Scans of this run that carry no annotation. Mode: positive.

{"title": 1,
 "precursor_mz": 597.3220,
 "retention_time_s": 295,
 "peakList": [
  {"MZ": 105.0725, "rel": 19},
  {"MZ": 166.1186, "rel": 18},
  {"MZ": 174.0827, "rel": 15},
  {"MZ": 218.0900, "rel": 16},
  {"MZ": 232.9860, "rel": 30},
  {"MZ": 238.1108, "rel": 18},
  {"MZ": 266.2069, "rel": 14},
  {"MZ": 288.1467, "rel": 19},
  {"MZ": 317.1962, "rel": 16},
  {"MZ": 330.1820, "rel": 21},
  {"MZ": 390.2111, "rel": 16},
  {"MZ": 401.2768, "rel": 14},
  {"MZ": 408.1944, "rel": 14},
  {"MZ": 434.0602, "rel": 15},
  {"MZ": 435.3402, "rel": 18},
  {"MZ": 451.3422, "rel": 20},
  {"MZ": 507.2582, "rel": 100},
  {"MZ": 508.4561, "rel": 16},
  {"MZ": 545.3080, "rel": 15},
  {"MZ": 549.2159, "rel": 16},
  {"MZ": 554.3411, "rel": 23},
  {"MZ": 560.7070, "rel": 16},
  {"MZ": 561.3636, "rel": 16},
  {"MZ": 567.7285, "rel": 15},
  {"MZ": 572.2918, "rel": 15},
  {"MZ": 579.3251, "rel": 21},
  {"MZ": 580.3676, "rel": 47},
  {"MZ": 580.3909, "rel": 14}
]}

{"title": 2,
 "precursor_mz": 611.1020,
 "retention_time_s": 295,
 "peakList": [
  {"MZ": 233.1100, "rel": 41},
  {"MZ": 245.1953, "rel": 38},
  {"MZ": 290.0953, "rel": 32},
  {"MZ": 296.0842, "rel": 38},
  {"MZ": 325.0782, "rel": 52},
  {"MZ": 326.0757, "rel": 61},
  {"MZ": 326.0924, "rel": 38},
  {"MZ": 327.0966, "rel": 72},
  {"MZ": 337.3992, "rel": 45},
  {"MZ": 347.7112, "rel": 31},
  {"MZ": 372.2625, "rel": 30},
  {"MZ": 412.2469, "rel": 40},
  {"MZ": 445.0839, "rel": 34},
  {"MZ": 447.0827, "rel": 31},
  {"MZ": 447.1006, "rel": 37},
  {"MZ": 469.2926, "rel": 39},
  {"MZ": 475.1073, "rel": 83},
  {"MZ": 476.0957, "rel": 43},
  {"MZ": 501.1072, "rel": 30},
  {"MZ": 512.1262, "rel": 38},
  {"MZ": 551.1263, "rel": 58},
  {"MZ": 564.0604, "rel": 58},
  {"MZ": 565.1051, "rel": 36},
  {"MZ": 568.1241, "rel": 34},
  {"MZ": 579.0975, "rel": 100},
  {"MZ": 583.1254, "rel": 49},
  {"MZ": 585.2927, "rel": 61},
  {"MZ": 602.7656, "rel": 33}
]}

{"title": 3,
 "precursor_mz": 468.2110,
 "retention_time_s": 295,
 "peakList": [
  {"MZ": 104.1074, "rel": 44},
  {"MZ": 112.1093, "rel": 7},
  {"MZ": 112.1174, "rel": 21},
  {"MZ": 114.0900, "rel": 8},
  {"MZ": 155.1354, "rel": 9},
  {"MZ": 166.0739, "rel": 6},
  {"MZ": 170.0862, "rel": 6},
  {"MZ": 184.0723, "rel": 100},
  {"MZ": 184.0806, "rel": 32},
  {"MZ": 185.0669, "rel": 5},
  {"MZ": 185.0815, "rel": 7},
  {"MZ": 209.1591, "rel": 6},
  {"MZ": 265.0990, "rel": 5},
  {"MZ": 268.2180, "rel": 6},
  {"MZ": 275.2109, "rel": 6},
  {"MZ": 282.2025, "rel": 6},
  {"MZ": 284.2118, "rel": 9},
  {"MZ": 295.7042, "rel": 6},
  {"MZ": 340.1702, "rel": 9},
  {"MZ": 340.2722, "rel": 7},
  {"MZ": 341.2522, "rel": 6},
  {"MZ": 351.0757, "rel": 8},
  {"MZ": 386.2258, "rel": 6},
  {"MZ": 388.1628, "rel": 15},
  {"MZ": 411.2330, "rel": 8},
  {"MZ": 435.3330, "rel": 8},
  {"MZ": 436.3393, "rel": 11},
  {"MZ": 468.2094, "rel": 10}
]}

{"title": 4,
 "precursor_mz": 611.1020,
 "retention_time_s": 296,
 "peakList": [
  {"MZ": 202.0993, "rel": 49},
  {"MZ": 231.9991, "rel": 35},
  {"MZ": 263.2054, "rel": 67},
  {"MZ": 317.0679, "rel": 56},
  {"MZ": 322.1078, "rel": 65},
  {"MZ": 322.1436, "rel": 50},
  {"MZ": 326.0776, "rel": 66},
  {"MZ": 326.0898, "rel": 39},
  {"MZ": 387.2058, "rel": 43},
  {"MZ": 445.0862, "rel": 56},
  {"MZ": 447.1031, "rel": 37},
  {"MZ": 449.1602, "rel": 34},
  {"MZ": 466.2615, "rel": 37},
  {"MZ": 475.1286, "rel": 40},
  {"MZ": 483.0733, "rel": 48},
  {"MZ": 489.2039, "rel": 40},
  {"MZ": 501.2610, "rel": 38},
  {"MZ": 532.2079, "rel": 44},
  {"MZ": 536.2851, "rel": 38},
  {"MZ": 561.0859, "rel": 38},
  {"MZ": 565.1146, "rel": 42},
  {"MZ": 575.3537, "rel": 40},
  {"MZ": 576.2494, "rel": 76},
  {"MZ": 578.0825, "rel": 42},
  {"MZ": 579.1069, "rel": 100},
  {"MZ": 581.2709, "rel": 39},
  {"MZ": 593.2532, "rel": 38},
  {"MZ": 594.2349, "rel": 42}
]}

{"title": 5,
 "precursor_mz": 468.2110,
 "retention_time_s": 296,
 "peakList": [
  {"MZ": 86.0956, "rel": 7},
  {"MZ": 104.1062, "rel": 37},
  {"MZ": 110.0979, "rel": 7},
  {"MZ": 112.1101, "rel": 11},
  {"MZ": 114.0880, "rel": 13},
  {"MZ": 114.0953, "rel": 10},
  {"MZ": 149.0225, "rel": 8},
  {"MZ": 184.0760, "rel": 100},
  {"MZ": 185.1738, "rel": 6},
  {"MZ": 193.0845, "rel": 8},
  {"MZ": 196.1676, "rel": 9},
  {"MZ": 209.1239, "rel": 12},
  {"MZ": 210.1491, "rel": 20},
  {"MZ": 214.0952, "rel": 7},
  {"MZ": 218.0661, "rel": 7},
  {"MZ": 247.0047, "rel": 6},
  {"MZ": 253.1600, "rel": 11},
  {"MZ": 268.2176, "rel": 27},
  {"MZ": 276.7367, "rel": 21},
  {"MZ": 325.2521, "rel": 9},
  {"MZ": 330.2183, "rel": 7},
  {"MZ": 371.2435, "rel": 11},
  {"MZ": 408.2876, "rel": 11},
  {"MZ": 411.2068, "rel": 6},
  {"MZ": 439.3689, "rel": 6},
  {"MZ": 450.2051, "rel": 14},
  {"MZ": 450.2871, "rel": 11},
  {"MZ": 451.2405, "rel": 8}
]}

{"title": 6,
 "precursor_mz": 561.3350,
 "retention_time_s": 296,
 "peakList": [
  {"MZ": 84.0767, "rel": 25},
  {"MZ": 87.0478, "rel": 27},
  {"MZ": 89.0601, "rel": 45},
  {"MZ": 89.0653, "rel": 100},
  {"MZ": 97.0348, "rel": 27},
  {"MZ": 103.0730, "rel": 41},
  {"MZ": 133.0840, "rel": 62},
  {"MZ": 133.0950, "rel": 51},
  {"MZ": 156.1094, "rel": 24},
  {"MZ": 171.1585, "rel": 26},
  {"MZ": 220.1741, "rel": 26},
  {"MZ": 221.1507, "rel": 41},
  {"MZ": 245.1480, "rel": 26},
  {"MZ": 252.0368, "rel": 31},
  {"MZ": 260.1713, "rel": 22},
  {"MZ": 307.1820, "rel": 35},
  {"MZ": 316.1686, "rel": 29},
  {"MZ": 373.1230, "rel": 29},
  {"MZ": 381.1472, "rel": 28},
  {"MZ": 382.2042, "rel": 23},
  {"MZ": 384.2817, "rel": 24},
  {"MZ": 442.1809, "rel": 28},
  {"MZ": 449.7421, "rel": 24},
  {"MZ": 460.6923, "rel": 24},
  {"MZ": 463.1104, "rel": 44},
  {"MZ": 502.0296, "rel": 24},
  {"MZ": 503.2211, "rel": 28},
  {"MZ": 552.3444, "rel": 32}
]}

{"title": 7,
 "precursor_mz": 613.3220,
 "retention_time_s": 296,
 "peakList": [
  {"MZ": 86.1031, "rel": 38},
  {"MZ": 123.0775, "rel": 35},
  {"MZ": 128.0791, "rel": 55},
  {"MZ": 134.1248, "rel": 42},
  {"MZ": 168.1129, "rel": 44},
  {"MZ": 174.1531, "rel": 38},
  {"MZ": 184.0709, "rel": 52},
  {"MZ": 191.2164, "rel": 33},
  {"MZ": 266.2461, "rel": 38},
  {"MZ": 272.1296, "rel": 33},
  {"MZ": 341.0805, "rel": 37},
  {"MZ": 384.7049, "rel": 34},
  {"MZ": 392.1928, "rel": 50},
  {"MZ": 393.0902, "rel": 40},
  {"MZ": 394.2402, "rel": 44},
  {"MZ": 398.2360, "rel": 33},
  {"MZ": 436.1400, "rel": 35},
  {"MZ": 442.2619, "rel": 34},
  {"MZ": 446.0763, "rel": 85},
  {"MZ": 509.2383, "rel": 33},
  {"MZ": 512.8286, "rel": 100},
  {"MZ": 525.3584, "rel": 41},
  {"MZ": 533.3113, "rel": 38},
  {"MZ": 553.3154, "rel": 41},
  {"MZ": 582.3887, "rel": 35},
  {"MZ": 595.3584, "rel": 51},
  {"MZ": 596.2745, "rel": 43},
  {"MZ": 596.3613, "rel": 64}
]}

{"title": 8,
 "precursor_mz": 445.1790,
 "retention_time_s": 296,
 "peakList": [
  {"MZ": 126.1051, "rel": 4},
  {"MZ": 140.1139, "rel": 4},
  {"MZ": 147.0833, "rel": 4},
  {"MZ": 149.0273, "rel": 5},
  {"MZ": 157.0969, "rel": 4},
  {"MZ": 166.1271, "rel": 4},
  {"MZ": 182.1621, "rel": 9},
  {"MZ": 199.0704, "rel": 7},
  {"MZ": 214.1473, "rel": 15},
  {"MZ": 215.0546, "rel": 4},
  {"MZ": 226.1408, "rel": 5},
  {"MZ": 228.1664, "rel": 6},
  {"MZ": 235.1459, "rel": 4},
  {"MZ": 241.1359, "rel": 4},
  {"MZ": 284.2106, "rel": 6},
  {"MZ": 284.2565, "rel": 4},
  {"MZ": 295.6809, "rel": 4},
  {"MZ": 313.1587, "rel": 14},
  {"MZ": 315.0431, "rel": 7},
  {"MZ": 333.0833, "rel": 100},
  {"MZ": 334.0840, "rel": 5},
  {"MZ": 334.1519, "rel": 4},
  {"MZ": 346.2081, "rel": 8},
  {"MZ": 355.3318, "rel": 4},
  {"MZ": 413.0883, "rel": 7},
  {"MZ": 427.2633, "rel": 8},
  {"MZ": 427.2776, "rel": 4},
  {"MZ": 428.2374, "rel": 5}
]}

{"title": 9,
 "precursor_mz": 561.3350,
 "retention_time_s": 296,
 "peakList": [
  {"MZ": 103.0384, "rel": 20},
  {"MZ": 103.0761, "rel": 48},
  {"MZ": 112.1118, "rel": 19},
  {"MZ": 120.0866, "rel": 21},
  {"MZ": 121.0887, "rel": 17},
  {"MZ": 126.0596, "rel": 20},
  {"MZ": 133.0859, "rel": 37},
  {"MZ": 133.0918, "rel": 100},
  {"MZ": 193.0581, "rel": 16},
  {"MZ": 218.1635, "rel": 18},
  {"MZ": 224.0184, "rel": 20},
  {"MZ": 230.1026, "rel": 16},
  {"MZ": 261.1367, "rel": 16},
  {"MZ": 365.1335, "rel": 17},
  {"MZ": 366.6504, "rel": 22},
  {"MZ": 378.1580, "rel": 30},
  {"MZ": 388.7963, "rel": 16},
  {"MZ": 407.1740, "rel": 18},
  {"MZ": 416.3332, "rel": 17},
  {"MZ": 447.1416, "rel": 21},
  {"MZ": 448.1751, "rel": 25},
  {"MZ": 454.7047, "rel": 17},
  {"MZ": 485.1205, "rel": 16},
  {"MZ": 500.7452, "rel": 25},
  {"MZ": 527.3218, "rel": 17},
  {"MZ": 532.8652, "rel": 37},
  {"MZ": 539.7643, "rel": 18},
  {"MZ": 543.3365, "rel": 25}
]}

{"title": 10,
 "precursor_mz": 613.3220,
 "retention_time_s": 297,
 "peakList": [
  {"MZ": 209.1686, "rel": 28},
  {"MZ": 227.1613, "rel": 31},
  {"MZ": 236.1163, "rel": 44},
  {"MZ": 241.0399, "rel": 28},
  {"MZ": 288.1499, "rel": 29},
  {"MZ": 335.1833, "rel": 45},
  {"MZ": 339.0362, "rel": 45},
  {"MZ": 340.1467, "rel": 33},
  {"MZ": 345.1503, "rel": 30},
  {"MZ": 351.2328, "rel": 44},
  {"MZ": 351.7916, "rel": 28},
  {"MZ": 366.2012, "rel": 28},
  {"MZ": 367.1443, "rel": 29},
  {"MZ": 391.1129, "rel": 28},
  {"MZ": 410.1803, "rel": 31},
  {"MZ": 461.3572, "rel": 29},
  {"MZ": 477.1067, "rel": 43},
  {"MZ": 478.8131, "rel": 100},
  {"MZ": 494.7387, "rel": 40},
  {"MZ": 528.1875, "rel": 29},
  {"MZ": 528.2363, "rel": 29},
  {"MZ": 546.2134, "rel": 34},
  {"MZ": 554.2746, "rel": 38},
  {"MZ": 555.7020, "rel": 29},
  {"MZ": 558.3355, "rel": 34},
  {"MZ": 583.3293, "rel": 81},
  {"MZ": 596.2036, "rel": 97},
  {"MZ": 596.2674, "rel": 30}
]}

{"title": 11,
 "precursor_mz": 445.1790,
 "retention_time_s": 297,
 "peakList": [
  {"MZ": 149.0271, "rel": 6},
  {"MZ": 188.0834, "rel": 5},
  {"MZ": 189.1009, "rel": 4},
  {"MZ": 201.0376, "rel": 9},
  {"MZ": 215.0872, "rel": 5},
  {"MZ": 221.1621, "rel": 9},
  {"MZ": 227.1611, "rel": 7},
  {"MZ": 239.1053, "rel": 12},
  {"MZ": 253.1361, "rel": 4},
  {"MZ": 260.1515, "rel": 6},
  {"MZ": 263.1786, "rel": 4},
  {"MZ": 267.0800, "rel": 4},
  {"MZ": 271.1565, "rel": 6},
  {"MZ": 296.1208, "rel": 5},
  {"MZ": 304.0216, "rel": 4},
  {"MZ": 313.1604, "rel": 5},
  {"MZ": 313.1709, "rel": 10},
  {"MZ": 325.0966, "rel": 6},
  {"MZ": 329.1441, "rel": 9},
  {"MZ": 333.0778, "rel": 100},
  {"MZ": 334.0865, "rel": 13},
  {"MZ": 334.0955, "rel": 5},
  {"MZ": 344.1565, "rel": 5},
  {"MZ": 359.1818, "rel": 13},
  {"MZ": 383.2340, "rel": 8},
  {"MZ": 410.2766, "rel": 5},
  {"MZ": 417.2206, "rel": 4},
  {"MZ": 427.2131, "rel": 8}
]}

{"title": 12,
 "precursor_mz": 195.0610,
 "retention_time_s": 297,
 "peakList": [
  {"MZ": 65.0421, "rel": 6},
  {"MZ": 66.9408, "rel": 5},
  {"MZ": 72.9376, "rel": 25},
  {"MZ": 72.9436, "rel": 5},
  {"MZ": 83.0918, "rel": 9},
  {"MZ": 91.0555, "rel": 16},
  {"MZ": 92.0485, "rel": 100},
  {"MZ": 92.0549, "rel": 78},
  {"MZ": 93.0343, "rel": 6},
  {"MZ": 93.0540, "rel": 18},
  {"MZ": 95.0461, "rel": 5},
  {"MZ": 97.0596, "rel": 5},
  {"MZ": 109.1001, "rel": 6},
  {"MZ": 110.9927, "rel": 6},
  {"MZ": 111.0207, "rel": 5},
  {"MZ": 111.0475, "rel": 5},
  {"MZ": 113.9624, "rel": 9},
  {"MZ": 119.0664, "rel": 5},
  {"MZ": 134.1094, "rel": 8},
  {"MZ": 135.0816, "rel": 10},
  {"MZ": 135.1132, "rel": 5},
  {"MZ": 137.0970, "rel": 6},
  {"MZ": 152.0650, "rel": 5},
  {"MZ": 155.0653, "rel": 10},
  {"MZ": 165.0205, "rel": 8},
  {"MZ": 168.0810, "rel": 5},
  {"MZ": 169.0713, "rel": 8},
  {"MZ": 177.1313, "rel": 5}
]}

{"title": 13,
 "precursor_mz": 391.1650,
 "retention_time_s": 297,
 "peakList": [
  {"MZ": 91.0530, "rel": 67},
  {"MZ": 91.0582, "rel": 60},
  {"MZ": 112.0874, "rel": 56},
  {"MZ": 112.1110, "rel": 96},
  {"MZ": 114.0935, "rel": 43},
  {"MZ": 122.0259, "rel": 44},
  {"MZ": 159.0884, "rel": 39},
  {"MZ": 164.0762, "rel": 39},
  {"MZ": 166.0600, "rel": 44},
  {"MZ": 181.1112, "rel": 45},
  {"MZ": 194.1626, "rel": 83},
  {"MZ": 207.0542, "rel": 49},
  {"MZ": 210.1131, "rel": 59},
  {"MZ": 215.1047, "rel": 42},
  {"MZ": 231.0957, "rel": 41},
  {"MZ": 232.1174, "rel": 59},
  {"MZ": 234.1294, "rel": 71},
  {"MZ": 234.1531, "rel": 57},
  {"MZ": 247.1167, "rel": 48},
  {"MZ": 247.1325, "rel": 44},
  {"MZ": 248.1673, "rel": 42},
  {"MZ": 276.2250, "rel": 55},
  {"MZ": 293.1276, "rel": 45},
  {"MZ": 293.1501, "rel": 100},
  {"MZ": 301.0881, "rel": 42},
  {"MZ": 302.1881, "rel": 46},
  {"MZ": 304.2429, "rel": 39},
  {"MZ": 309.1848, "rel": 46}
]}

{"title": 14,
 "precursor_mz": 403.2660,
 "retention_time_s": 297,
 "peakList": [
  {"MZ": 89.0601, "rel": 2},
  {"MZ": 120.0904, "rel": 2},
  {"MZ": 134.0649, "rel": 2},
  {"MZ": 156.1155, "rel": 3},
  {"MZ": 195.0430, "rel": 4},
  {"MZ": 204.9898, "rel": 2},
  {"MZ": 205.0593, "rel": 2},
  {"MZ": 221.1307, "rel": 3},
  {"MZ": 234.1196, "rel": 3},
  {"MZ": 241.1348, "rel": 3},
  {"MZ": 275.1423, "rel": 3},
  {"MZ": 286.1823, "rel": 6},
  {"MZ": 288.1613, "rel": 3},
  {"MZ": 303.2016, "rel": 14},
  {"MZ": 303.2139, "rel": 8},
  {"MZ": 304.1832, "rel": 12},
  {"MZ": 304.1975, "rel": 29},
  {"MZ": 305.2032, "rel": 4},
  {"MZ": 305.2164, "rel": 2},
  {"MZ": 310.1982, "rel": 3},
  {"MZ": 314.2342, "rel": 3},
  {"MZ": 318.9698, "rel": 3},
  {"MZ": 321.2212, "rel": 100},
  {"MZ": 322.2166, "rel": 15},
  {"MZ": 322.2408, "rel": 5},
  {"MZ": 354.3091, "rel": 3},
  {"MZ": 358.1693, "rel": 3},
  {"MZ": 386.2013, "rel": 3}
]}

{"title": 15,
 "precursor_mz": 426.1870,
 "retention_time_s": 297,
 "peakList": [
  {"MZ": 79.0577, "rel": 22},
  {"MZ": 112.1190, "rel": 21},
  {"MZ": 116.0801, "rel": 25},
  {"MZ": 120.0694, "rel": 20},
  {"MZ": 130.0447, "rel": 29},
  {"MZ": 140.0350, "rel": 23},
  {"MZ": 156.1106, "rel": 39},
  {"MZ": 180.0986, "rel": 26},
  {"MZ": 202.0915, "rel": 21},
  {"MZ": 205.1582, "rel": 24},
  {"MZ": 225.1025, "rel": 22},
  {"MZ": 244.1103, "rel": 22},
  {"MZ": 263.0966, "rel": 21},
  {"MZ": 265.1540, "rel": 20},
  {"MZ": 280.1938, "rel": 20},
  {"MZ": 299.1730, "rel": 26},
  {"MZ": 303.1604, "rel": 21},
  {"MZ": 305.1414, "rel": 22},
  {"MZ": 311.1367, "rel": 20},
  {"MZ": 311.9969, "rel": 28},
  {"MZ": 314.1083, "rel": 23},
  {"MZ": 325.7045, "rel": 24},
  {"MZ": 344.2035, "rel": 22},
  {"MZ": 348.0828, "rel": 20},
  {"MZ": 369.1528, "rel": 23},
  {"MZ": 383.1395, "rel": 22},
  {"MZ": 409.2662, "rel": 100},
  {"MZ": 423.3512, "rel": 37}
]}

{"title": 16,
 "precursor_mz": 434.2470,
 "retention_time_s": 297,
 "peakList": [
  {"MZ": 84.0872, "rel": 10},
  {"MZ": 93.0762, "rel": 11},
  {"MZ": 100.0804, "rel": 11},
  {"MZ": 100.1138, "rel": 13},
  {"MZ": 130.0920, "rel": 14},
  {"MZ": 142.0912, "rel": 16},
  {"MZ": 145.0105, "rel": 9},
  {"MZ": 172.0563, "rel": 21},
  {"MZ": 183.0861, "rel": 9},
  {"MZ": 236.1478, "rel": 100},
  {"MZ": 236.1614, "rel": 35},
  {"MZ": 241.0991, "rel": 8},
  {"MZ": 256.1318, "rel": 15},
  {"MZ": 258.1365, "rel": 10},
  {"MZ": 276.1974, "rel": 12},
  {"MZ": 293.2393, "rel": 9},
  {"MZ": 300.1588, "rel": 12},
  {"MZ": 307.0744, "rel": 13},
  {"MZ": 323.2024, "rel": 8},
  {"MZ": 335.1149, "rel": 10},
  {"MZ": 336.1274, "rel": 8},
  {"MZ": 337.2244, "rel": 12},
  {"MZ": 372.3010, "rel": 11},
  {"MZ": 399.2724, "rel": 17},
  {"MZ": 416.2603, "rel": 81},
  {"MZ": 416.2783, "rel": 29},
  {"MZ": 417.2644, "rel": 26},
  {"MZ": 434.2476, "rel": 33}
]}

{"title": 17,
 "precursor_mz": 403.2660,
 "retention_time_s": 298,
 "peakList": [
  {"MZ": 84.0837, "rel": 4},
  {"MZ": 113.0604, "rel": 3},
  {"MZ": 138.0595, "rel": 3},
  {"MZ": 138.0986, "rel": 3},
  {"MZ": 143.0244, "rel": 3},
  {"MZ": 149.0265, "rel": 4},
  {"MZ": 172.1333, "rel": 3},
  {"MZ": 231.1800, "rel": 3},
  {"MZ": 240.0515, "rel": 5},
  {"MZ": 259.2325, "rel": 3},
  {"MZ": 277.0867, "rel": 3},
  {"MZ": 285.2017, "rel": 9},
  {"MZ": 286.1866, "rel": 7},
  {"MZ": 302.1924, "rel": 3},
  {"MZ": 303.2010, "rel": 11},
  {"MZ": 303.2097, "rel": 23},
  {"MZ": 304.1691, "rel": 4},
  {"MZ": 304.1945, "rel": 48},
  {"MZ": 304.2199, "rel": 3},
  {"MZ": 305.1989, "rel": 5},
  {"MZ": 305.2095, "rel": 4},
  {"MZ": 321.2180, "rel": 100},
  {"MZ": 321.2345, "rel": 16},
  {"MZ": 321.2606, "rel": 4},
  {"MZ": 322.2158, "rel": 14},
  {"MZ": 322.2463, "rel": 14},
  {"MZ": 363.1389, "rel": 3},
  {"MZ": 386.2284, "rel": 3}
]}

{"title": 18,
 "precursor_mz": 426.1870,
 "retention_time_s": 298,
 "peakList": [
  {"MZ": 100.1108, "rel": 40},
  {"MZ": 100.1160, "rel": 44},
  {"MZ": 112.1128, "rel": 100},
  {"MZ": 123.0467, "rel": 42},
  {"MZ": 144.0660, "rel": 37},
  {"MZ": 148.0874, "rel": 46},
  {"MZ": 153.0912, "rel": 40},
  {"MZ": 185.1384, "rel": 35},
  {"MZ": 215.0547, "rel": 49},
  {"MZ": 217.1382, "rel": 35},
  {"MZ": 252.1788, "rel": 60},
  {"MZ": 254.0643, "rel": 41},
  {"MZ": 254.2069, "rel": 40},
  {"MZ": 265.1382, "rel": 44},
  {"MZ": 282.0639, "rel": 34},
  {"MZ": 293.1122, "rel": 39},
  {"MZ": 307.1981, "rel": 47},
  {"MZ": 310.1021, "rel": 42},
  {"MZ": 326.0316, "rel": 32},
  {"MZ": 327.0818, "rel": 49},
  {"MZ": 327.1175, "rel": 39},
  {"MZ": 354.2104, "rel": 35},
  {"MZ": 366.2001, "rel": 44},
  {"MZ": 367.2107, "rel": 48},
  {"MZ": 389.7183, "rel": 61},
  {"MZ": 398.2438, "rel": 34},
  {"MZ": 408.2273, "rel": 69},
  {"MZ": 409.2812, "rel": 90}
]}

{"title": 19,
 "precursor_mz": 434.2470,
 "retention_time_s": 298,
 "peakList": [
  {"MZ": 110.1073, "rel": 7},
  {"MZ": 112.0787, "rel": 9},
  {"MZ": 137.1000, "rel": 8},
  {"MZ": 144.0990, "rel": 11},
  {"MZ": 190.1213, "rel": 10},
  {"MZ": 194.1642, "rel": 13},
  {"MZ": 205.1324, "rel": 7},
  {"MZ": 236.1407, "rel": 35},
  {"MZ": 236.1505, "rel": 100},
  {"MZ": 237.1543, "rel": 8},
  {"MZ": 237.1663, "rel": 8},
  {"MZ": 241.1879, "rel": 7},
  {"MZ": 244.1775, "rel": 7},
  {"MZ": 255.0564, "rel": 8},
  {"MZ": 255.2754, "rel": 7},
  {"MZ": 265.0840, "rel": 13},
  {"MZ": 294.2130, "rel": 10},
  {"MZ": 301.1874, "rel": 7},
  {"MZ": 336.1452, "rel": 7},
  {"MZ": 345.2446, "rel": 14},
  {"MZ": 350.1005, "rel": 7},
  {"MZ": 352.2072, "rel": 10},
  {"MZ": 377.2928, "rel": 7},
  {"MZ": 388.2197, "rel": 7},
  {"MZ": 416.1799, "rel": 7},
  {"MZ": 416.2610, "rel": 83},
  {"MZ": 416.2819, "rel": 20},
  {"MZ": 417.2674, "rel": 11}
]}

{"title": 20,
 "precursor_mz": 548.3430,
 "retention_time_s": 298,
 "peakList": [
  {"MZ": 87.0446, "rel": 12},
  {"MZ": 89.0555, "rel": 14},
  {"MZ": 89.0603, "rel": 34},
  {"MZ": 100.0781, "rel": 9},
  {"MZ": 109.0276, "rel": 9},
  {"MZ": 112.1158, "rel": 8},
  {"MZ": 133.0855, "rel": 100},
  {"MZ": 133.0939, "rel": 39},
  {"MZ": 147.1012, "rel": 9},
  {"MZ": 177.1152, "rel": 19},
  {"MZ": 183.1502, "rel": 11},
  {"MZ": 289.0842, "rel": 8},
  {"MZ": 294.1092, "rel": 10},
  {"MZ": 322.0942, "rel": 9},
  {"MZ": 327.2152, "rel": 10},
  {"MZ": 347.1271, "rel": 10},
  {"MZ": 385.1696, "rel": 10},
  {"MZ": 387.1331, "rel": 9},
  {"MZ": 401.1253, "rel": 10},
  {"MZ": 402.2511, "rel": 10},
  {"MZ": 423.1630, "rel": 11},
  {"MZ": 435.3427, "rel": 10},
  {"MZ": 487.2197, "rel": 11},
  {"MZ": 504.3188, "rel": 12},
  {"MZ": 513.3305, "rel": 11},
  {"MZ": 531.3179, "rel": 13},
  {"MZ": 532.3360, "rel": 10},
  {"MZ": 548.3462, "rel": 25}
]}

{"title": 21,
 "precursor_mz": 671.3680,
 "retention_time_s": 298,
 "peakList": [
  {"MZ": 85.0297, "rel": 60},
  {"MZ": 97.0695, "rel": 86},
  {"MZ": 236.0995, "rel": 86},
  {"MZ": 247.1178, "rel": 56},
  {"MZ": 309.1343, "rel": 41},
  {"MZ": 330.2082, "rel": 48},
  {"MZ": 409.1838, "rel": 52},
  {"MZ": 422.7327, "rel": 49},
  {"MZ": 431.1454, "rel": 48},
  {"MZ": 437.6739, "rel": 48},
  {"MZ": 464.1851, "rel": 57},
  {"MZ": 492.8212, "rel": 75},
  {"MZ": 510.2576, "rel": 52},
  {"MZ": 520.1471, "rel": 56},
  {"MZ": 542.3685, "rel": 57},
  {"MZ": 545.6788, "rel": 46},
  {"MZ": 551.7654, "rel": 44},
  {"MZ": 555.3359, "rel": 44},
  {"MZ": 566.1009, "rel": 57},
  {"MZ": 589.8115, "rel": 59},
  {"MZ": 592.1945, "rel": 75},
  {"MZ": 600.5286, "rel": 100},
  {"MZ": 604.7651, "rel": 49},
  {"MZ": 610.1134, "rel": 44},
  {"MZ": 610.4083, "rel": 52},
  {"MZ": 632.3276, "rel": 70},
  {"MZ": 654.3596, "rel": 44},
  {"MZ": 663.2634, "rel": 73}
]}

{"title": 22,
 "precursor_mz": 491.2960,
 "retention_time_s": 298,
 "peakList": [
  {"MZ": 89.0616, "rel": 56},
  {"MZ": 112.1157, "rel": 53},
  {"MZ": 121.1021, "rel": 63},
  {"MZ": 126.0753, "rel": 54},
  {"MZ": 146.1219, "rel": 53},
  {"MZ": 149.0184, "rel": 80},
  {"MZ": 149.0797, "rel": 35},
  {"MZ": 157.1234, "rel": 38},
  {"MZ": 159.1253, "rel": 45},
  {"MZ": 169.1410, "rel": 47},
  {"MZ": 174.0442, "rel": 44},
  {"MZ": 174.1470, "rel": 68},
  {"MZ": 191.0778, "rel": 44},
  {"MZ": 193.1245, "rel": 54},
  {"MZ": 194.8540, "rel": 40},
  {"MZ": 217.1260, "rel": 53},
  {"MZ": 268.2363, "rel": 38},
  {"MZ": 310.1181, "rel": 39},
  {"MZ": 320.2814, "rel": 100},
  {"MZ": 342.1656, "rel": 92},
  {"MZ": 355.2697, "rel": 37},
  {"MZ": 357.0682, "rel": 41},
  {"MZ": 360.1630, "rel": 87},
  {"MZ": 384.1308, "rel": 43},
  {"MZ": 397.1794, "rel": 47},
  {"MZ": 442.1685, "rel": 56},
  {"MZ": 448.1514, "rel": 43},
  {"MZ": 474.2529, "rel": 92}
]}

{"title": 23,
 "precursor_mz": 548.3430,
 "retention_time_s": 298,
 "peakList": [
  {"MZ": 89.0601, "rel": 24},
  {"MZ": 99.0816, "rel": 13},
  {"MZ": 112.1123, "rel": 9},
  {"MZ": 133.0858, "rel": 100},
  {"MZ": 134.0924, "rel": 9},
  {"MZ": 143.0803, "rel": 9},
  {"MZ": 143.1053, "rel": 23},
  {"MZ": 143.1160, "rel": 12},
  {"MZ": 144.1131, "rel": 11},
  {"MZ": 151.0949, "rel": 10},
  {"MZ": 177.1118, "rel": 40},
  {"MZ": 197.1310, "rel": 10},
  {"MZ": 221.1438, "rel": 11},
  {"MZ": 229.1619, "rel": 12},
  {"MZ": 231.1567, "rel": 9},
  {"MZ": 294.1886, "rel": 9},
  {"MZ": 319.2147, "rel": 12},
  {"MZ": 369.2908, "rel": 9},
  {"MZ": 408.1920, "rel": 14},
  {"MZ": 417.1710, "rel": 12},
  {"MZ": 435.3163, "rel": 8},
  {"MZ": 435.3286, "rel": 20},
  {"MZ": 435.3486, "rel": 8},
  {"MZ": 465.1908, "rel": 18},
  {"MZ": 466.7899, "rel": 10},
  {"MZ": 497.2277, "rel": 13},
  {"MZ": 505.2165, "rel": 10},
  {"MZ": 531.3301, "rel": 17}
]}

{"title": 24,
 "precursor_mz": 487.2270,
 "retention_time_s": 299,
 "peakList": [
  {"MZ": 121.0722, "rel": 24},
  {"MZ": 127.0848, "rel": 16},
  {"MZ": 130.0862, "rel": 16},
  {"MZ": 172.1370, "rel": 16},
  {"MZ": 177.0887, "rel": 19},
  {"MZ": 207.0751, "rel": 16},
  {"MZ": 207.1105, "rel": 19},
  {"MZ": 261.1498, "rel": 35},
  {"MZ": 272.1961, "rel": 18},
  {"MZ": 289.1297, "rel": 20},
  {"MZ": 293.1827, "rel": 16},
  {"MZ": 319.1336, "rel": 18},
  {"MZ": 335.0787, "rel": 19},
  {"MZ": 343.0637, "rel": 18},
  {"MZ": 343.2088, "rel": 22},
  {"MZ": 355.0545, "rel": 28},
  {"MZ": 389.1193, "rel": 20},
  {"MZ": 396.2424, "rel": 25},
  {"MZ": 406.2220, "rel": 16},
  {"MZ": 427.2230, "rel": 35},
  {"MZ": 429.1999, "rel": 29},
  {"MZ": 429.2111, "rel": 100},
  {"MZ": 440.3180, "rel": 20},
  {"MZ": 469.2066, "rel": 18},
  {"MZ": 469.2458, "rel": 49},
  {"MZ": 469.2870, "rel": 21},
  {"MZ": 470.1887, "rel": 24},
  {"MZ": 479.7976, "rel": 24}
]}

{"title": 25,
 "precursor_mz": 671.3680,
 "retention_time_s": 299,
 "peakList": [
  {"MZ": 85.0292, "rel": 58},
  {"MZ": 217.0776, "rel": 79},
  {"MZ": 221.0252, "rel": 62},
  {"MZ": 293.2137, "rel": 94},
  {"MZ": 293.9909, "rel": 56},
  {"MZ": 321.1465, "rel": 62},
  {"MZ": 330.2071, "rel": 73},
  {"MZ": 355.1530, "rel": 50},
  {"MZ": 355.2080, "rel": 52},
  {"MZ": 366.1947, "rel": 48},
  {"MZ": 423.2437, "rel": 56},
  {"MZ": 442.1703, "rel": 48},
  {"MZ": 464.6961, "rel": 48},
  {"MZ": 469.1352, "rel": 67},
  {"MZ": 470.1091, "rel": 54},
  {"MZ": 479.7690, "rel": 50},
  {"MZ": 487.8129, "rel": 100},
  {"MZ": 515.3419, "rel": 69},
  {"MZ": 517.3174, "rel": 79},
  {"MZ": 547.7911, "rel": 83},
  {"MZ": 554.7479, "rel": 67},
  {"MZ": 568.9003, "rel": 48},
  {"MZ": 573.3079, "rel": 52},
  {"MZ": 574.8111, "rel": 52},
  {"MZ": 578.2654, "rel": 100},
  {"MZ": 587.9906, "rel": 54},
  {"MZ": 599.2961, "rel": 58},
  {"MZ": 623.4225, "rel": 63}
]}

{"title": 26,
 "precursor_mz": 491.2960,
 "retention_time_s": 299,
 "peakList": [
  {"MZ": 70.0629, "rel": 39},
  {"MZ": 89.0737, "rel": 40},
  {"MZ": 108.0932, "rel": 25},
  {"MZ": 109.1070, "rel": 37},
  {"MZ": 112.1127, "rel": 26},
  {"MZ": 112.1202, "rel": 44},
  {"MZ": 127.1191, "rel": 28},
  {"MZ": 133.0837, "rel": 59},
  {"MZ": 133.0899, "rel": 72},
  {"MZ": 135.0800, "rel": 42},
  {"MZ": 174.1451, "rel": 32},
  {"MZ": 238.1793, "rel": 28},
  {"MZ": 246.1310, "rel": 50},
  {"MZ": 269.0881, "rel": 42},
  {"MZ": 281.1028, "rel": 37},
  {"MZ": 312.2264, "rel": 27},
  {"MZ": 317.1577, "rel": 37},
  {"MZ": 346.0739, "rel": 100},
  {"MZ": 364.1013, "rel": 29},
  {"MZ": 369.4032, "rel": 41},
  {"MZ": 390.0836, "rel": 30},
  {"MZ": 411.1049, "rel": 39},
  {"MZ": 418.1940, "rel": 26},
  {"MZ": 427.8012, "rel": 34},
  {"MZ": 446.3244, "rel": 28},
  {"MZ": 449.7154, "rel": 30},
  {"MZ": 467.2563, "rel": 49},
  {"MZ": 474.2772, "rel": 28}
]}

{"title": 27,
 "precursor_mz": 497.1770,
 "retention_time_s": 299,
 "peakList": [
  {"MZ": 91.0557, "rel": 2},
  {"MZ": 91.0626, "rel": 2},
  {"MZ": 112.1130, "rel": 2},
  {"MZ": 113.1161, "rel": 3},
  {"MZ": 114.0880, "rel": 2},
  {"MZ": 149.0292, "rel": 2},
  {"MZ": 157.0551, "rel": 2},
  {"MZ": 159.0861, "rel": 6},
  {"MZ": 210.1851, "rel": 2},
  {"MZ": 253.1466, "rel": 2},
  {"MZ": 275.0900, "rel": 2},
  {"MZ": 297.2253, "rel": 3},
  {"MZ": 317.1833, "rel": 3},
  {"MZ": 317.1953, "rel": 2},
  {"MZ": 330.1935, "rel": 2},
  {"MZ": 334.2068, "rel": 2},
  {"MZ": 342.9761, "rel": 2},
  {"MZ": 349.1850, "rel": 100},
  {"MZ": 350.1797, "rel": 9},
  {"MZ": 350.7372, "rel": 4},
  {"MZ": 358.1612, "rel": 2},
  {"MZ": 371.0179, "rel": 2},
  {"MZ": 371.1485, "rel": 2},
  {"MZ": 398.6667, "rel": 2},
  {"MZ": 419.3412, "rel": 4},
  {"MZ": 451.2055, "rel": 2},
  {"MZ": 455.1942, "rel": 2},
  {"MZ": 470.2133, "rel": 2}
]}

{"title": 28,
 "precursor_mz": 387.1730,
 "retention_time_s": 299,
 "peakList": [
  {"MZ": 112.1109, "rel": 7},
  {"MZ": 114.0913, "rel": 9},
  {"MZ": 123.0877, "rel": 6},
  {"MZ": 135.0801, "rel": 100},
  {"MZ": 135.0900, "rel": 36},
  {"MZ": 136.0867, "rel": 7},
  {"MZ": 139.1157, "rel": 6},
  {"MZ": 142.0590, "rel": 7},
  {"MZ": 150.1029, "rel": 11},
  {"MZ": 203.0441, "rel": 11},
  {"MZ": 204.1290, "rel": 7},
  {"MZ": 206.1146, "rel": 6},
  {"MZ": 210.1544, "rel": 6},
  {"MZ": 218.0829, "rel": 7},
  {"MZ": 260.1656, "rel": 5},
  {"MZ": 267.1301, "rel": 7},
  {"MZ": 267.1499, "rel": 6},
  {"MZ": 288.1495, "rel": 5},
  {"MZ": 323.1193, "rel": 6},
  {"MZ": 327.1551, "rel": 7},
  {"MZ": 327.1737, "rel": 39},
  {"MZ": 328.1581, "rel": 6},
  {"MZ": 344.2010, "rel": 43},
  {"MZ": 345.2206, "rel": 5},
  {"MZ": 351.2165, "rel": 6},
  {"MZ": 370.1767, "rel": 26},
  {"MZ": 370.1994, "rel": 5},
  {"MZ": 371.1860, "rel": 5}
]}

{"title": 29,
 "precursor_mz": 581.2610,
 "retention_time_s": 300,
 "peakList": [
  {"MZ": 70.0689, "rel": 61},
  {"MZ": 112.1154, "rel": 56},
  {"MZ": 136.0811, "rel": 56},
  {"MZ": 167.0473, "rel": 69},
  {"MZ": 214.1289, "rel": 44},
  {"MZ": 243.1663, "rel": 56},
  {"MZ": 261.1338, "rel": 53},
  {"MZ": 267.1307, "rel": 68},
  {"MZ": 305.1678, "rel": 51},
  {"MZ": 324.1192, "rel": 45},
  {"MZ": 337.0685, "rel": 68},
  {"MZ": 338.0732, "rel": 53},
  {"MZ": 347.2093, "rel": 51},
  {"MZ": 352.0614, "rel": 53},
  {"MZ": 372.2340, "rel": 48},
  {"MZ": 376.2089, "rel": 47},
  {"MZ": 396.8105, "rel": 65},
  {"MZ": 446.1064, "rel": 80},
  {"MZ": 453.1562, "rel": 100},
  {"MZ": 477.9851, "rel": 51},
  {"MZ": 504.1513, "rel": 48},
  {"MZ": 515.1935, "rel": 44},
  {"MZ": 523.2509, "rel": 53},
  {"MZ": 524.2948, "rel": 49},
  {"MZ": 549.1069, "rel": 88},
  {"MZ": 550.9817, "rel": 77},
  {"MZ": 573.2080, "rel": 48},
  {"MZ": 573.2728, "rel": 88}
]}

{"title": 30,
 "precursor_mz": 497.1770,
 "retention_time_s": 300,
 "peakList": [
  {"MZ": 106.0360, "rel": 5},
  {"MZ": 112.1175, "rel": 7},
  {"MZ": 113.1161, "rel": 4},
  {"MZ": 129.1068, "rel": 3},
  {"MZ": 143.0521, "rel": 5},
  {"MZ": 172.1341, "rel": 4},
  {"MZ": 193.1265, "rel": 3},
  {"MZ": 214.1445, "rel": 5},
  {"MZ": 217.1248, "rel": 3},
  {"MZ": 225.9564, "rel": 4},
  {"MZ": 275.2220, "rel": 4},
  {"MZ": 298.1722, "rel": 4},
  {"MZ": 301.1163, "rel": 5},
  {"MZ": 304.0802, "rel": 3},
  {"MZ": 305.8037, "rel": 5},
  {"MZ": 338.1380, "rel": 3},
  {"MZ": 349.1820, "rel": 100},
  {"MZ": 350.1879, "rel": 18},
  {"MZ": 358.0715, "rel": 3},
  {"MZ": 359.2151, "rel": 4},
  {"MZ": 378.8083, "rel": 3},
  {"MZ": 413.8062, "rel": 7},
  {"MZ": 415.1691, "rel": 4},
  {"MZ": 421.1976, "rel": 5},
  {"MZ": 431.0103, "rel": 5},
  {"MZ": 460.8340, "rel": 6},
  {"MZ": 479.1691, "rel": 5},
  {"MZ": 479.2116, "rel": 4}
]}

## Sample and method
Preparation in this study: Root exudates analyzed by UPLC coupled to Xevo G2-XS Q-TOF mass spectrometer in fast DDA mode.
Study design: Root exudates of about 19 cover crop species were profiled by untapped LC-MS/MS in data-dependent acquisition mode. Each species has about three replicates, alongside pooled QC and blank samples. The design supports comparing exudate profiles between species.
Run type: pooled QC
Title: CoverCrop RootExudates LCMS/MS DDA
Keywords: cover crops
Repository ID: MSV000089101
